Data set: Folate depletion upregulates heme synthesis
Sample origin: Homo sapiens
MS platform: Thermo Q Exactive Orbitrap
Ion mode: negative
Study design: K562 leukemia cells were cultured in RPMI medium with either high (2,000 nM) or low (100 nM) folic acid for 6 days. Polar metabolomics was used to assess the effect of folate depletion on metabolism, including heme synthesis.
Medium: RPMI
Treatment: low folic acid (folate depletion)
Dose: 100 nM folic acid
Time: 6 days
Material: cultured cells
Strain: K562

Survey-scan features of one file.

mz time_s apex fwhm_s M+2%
397.062 651 1.4e5 10 -
226.036 651 1.4e5 12 -
263.040 651 1.4e5 11 -
154.999 651 1.2e5 15 -
524.106 651 1.2e5 7 -
257.041 651 1.2e5 11 -
158.925 651 1.2e5 22 -
273.073 651 1.1e5 7 -
379.069 651 1.1e5 7 -
506.046 651 1.1e5 9 -
236.902 651 1.1e5 9 -
319.030 651 1.1e5 9 -
255.051 651 9.6e4 16 -
361.089 651 9.3e4 8 -
403.032 651 9.2e4 11 -
381.085 651 9.2e4 9 -
475.033 651 9.1e4 13 -
439.052 651 9.0e4 13 -
156.030 651 9.0e4 9 -
335.073 651 8.6e4 10 -
292.923 651 8.5e4 8 -
205.052 651 8.5e4 13 -
360.944 651 8.4e4 14 -
284.022 651 8.4e4 6 -
276.036 651 8.1e4 7 -
228.028 651 7.9e4 6 -
723.915 651 7.7e4 13 -
153.019 651 7.6e4 46 -
298.057 651 7.6e4 10 -
118.998 651 7.4e4 13 -
332.062 651 7.4e4 9 -
367.105 652 5.7e5 6 -
394.080 652 2.8e5 7 -
509.095 652 2.4e5 7 -
416.024 652 1.4e5 6 -
351.074 652 1.4e5 10 -
393.084 652 7.5e4 6 -
353.036 653 6.8e5 9 14
146.009 653 5.7e5 11 -
353.507 653 4.1e5 9 -
